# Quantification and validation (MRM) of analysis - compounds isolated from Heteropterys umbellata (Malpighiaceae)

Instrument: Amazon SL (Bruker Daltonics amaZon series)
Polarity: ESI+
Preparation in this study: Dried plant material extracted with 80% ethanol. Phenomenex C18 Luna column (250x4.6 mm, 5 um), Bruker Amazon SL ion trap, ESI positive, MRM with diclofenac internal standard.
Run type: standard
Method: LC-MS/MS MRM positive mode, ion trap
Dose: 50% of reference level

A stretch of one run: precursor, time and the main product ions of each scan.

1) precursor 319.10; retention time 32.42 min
{319.34, 0.026},{319.13, 1.000}

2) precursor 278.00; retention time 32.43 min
{278.04, 1.000},{276.07, 0.696},{274.99, 0.028}

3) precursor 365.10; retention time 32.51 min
{365.23, 1.000},{364.72, 0.172},{364.15, 0.218}

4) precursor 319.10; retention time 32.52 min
{319.35, 0.032},{319.12, 1.000}

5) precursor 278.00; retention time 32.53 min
{278.05, 1.000},{276.12, 0.904}

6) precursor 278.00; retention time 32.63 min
{278.33, 0.379},{278.11, 1.000},{276.15, 0.144}

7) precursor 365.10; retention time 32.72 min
{365.23, 0.140},{365.03, 1.000},{363.11, 0.291}

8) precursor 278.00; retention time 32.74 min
{278.34, 0.211},{278.10, 1.000},{276.12, 0.341}

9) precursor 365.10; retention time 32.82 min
{365.28, 0.309},{365.06, 1.000},{363.01, 0.243}

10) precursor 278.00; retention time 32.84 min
{278.11, 1.000},{276.10, 0.287}

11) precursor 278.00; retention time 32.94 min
{278.18, 0.130},{277.99, 1.000},{275.95, 0.114}

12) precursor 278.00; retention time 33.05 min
{277.95, 1.000},{275.95, 0.113}

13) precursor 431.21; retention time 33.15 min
{423.70, 0.309},{413.19, 0.857},{412.31, 0.268},{399.15, 0.244},{395.05, 0.232},
{357.04, 0.962},{311.22, 0.729},{299.02, 0.370},{283.01, 0.857},{270.96, 0.503},
{223.03, 1.000},{211.00, 0.340},{209.04, 0.600},{197.27, 0.296}

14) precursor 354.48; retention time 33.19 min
{354.28, 0.145},{335.13, 0.038},{332.20, 0.081},{331.68, 0.102},{331.24, 1.000},
{313.24, 0.163},{295.28, 0.056},{249.17, 0.024},{180.86, 0.031},{123.23, 0.029}

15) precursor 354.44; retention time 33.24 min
{354.31, 0.210},{335.15, 0.023},{332.21, 0.040},{331.70, 0.112},{331.27, 1.000},
{319.20, 0.022},{313.22, 0.119},{295.29, 0.084},{293.16, 0.042},{251.18, 0.034},
{208.91, 0.027},{137.19, 0.023},{129.25, 0.029},{121.44, 0.024}

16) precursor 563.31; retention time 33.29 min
{545.16, 0.461},{531.20, 0.398},{489.23, 0.424},{415.12, 0.378},{403.10, 0.754},
{357.12, 0.542},{326.86, 0.313},{311.08, 0.626},{283.01, 1.000},{269.04, 0.475},
{267.21, 0.335},{223.01, 0.351},{209.10, 0.501},{197.00, 0.380}

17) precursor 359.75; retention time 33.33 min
{359.71, 1.000},{358.08, 0.334},{342.86, 0.117},{341.21, 0.084},{332.25, 0.136},
{331.64, 0.131},{331.24, 0.674},{326.02, 0.065},{314.29, 0.133},{299.07, 0.068},
{284.96, 0.087},{271.02, 0.115},{255.00, 0.134},{232.07, 0.071}

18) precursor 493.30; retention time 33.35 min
{475.20, 0.864},{457.30, 0.472},{419.11, 0.891},{403.12, 0.430},{401.10, 0.380},
{345.06, 1.000},{329.06, 0.548},{325.01, 0.362},{286.98, 0.460},{285.05, 0.842},
{271.02, 0.962},{269.87, 0.364},{210.91, 0.460},{197.01, 0.458}

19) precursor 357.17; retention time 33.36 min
{357.03, 1.000},{340.03, 0.285},{339.31, 0.225},{338.07, 0.232},{333.98, 0.237},
{333.23, 0.833},{315.32, 0.276},{283.06, 0.517},{265.11, 0.576},{224.90, 0.347},
{223.04, 0.222},{221.12, 0.274},{208.99, 0.683},{177.07, 0.306}

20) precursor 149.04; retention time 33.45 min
{149.43, 0.182},{149.07, 1.000},{147.02, 0.039},{131.07, 0.063}

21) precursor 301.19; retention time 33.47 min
{301.16, 1.000},{299.44, 0.050},{284.66, 0.013},{284.20, 0.172},{282.94, 0.073},
{282.07, 0.018},{279.82, 0.030},{243.07, 0.070},{239.92, 0.008},{227.07, 0.073},
{214.95, 0.135},{143.07, 0.037}

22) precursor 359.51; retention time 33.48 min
{359.73, 0.131},{359.29, 1.000},{357.97, 0.047},{342.18, 0.055},{333.54, 0.038},
{332.95, 0.108},{325.20, 0.042},{313.95, 0.038},{305.95, 0.081},{299.70, 0.087},
{169.07, 0.085},{151.20, 0.088},{141.20, 0.058},{111.19, 0.034}
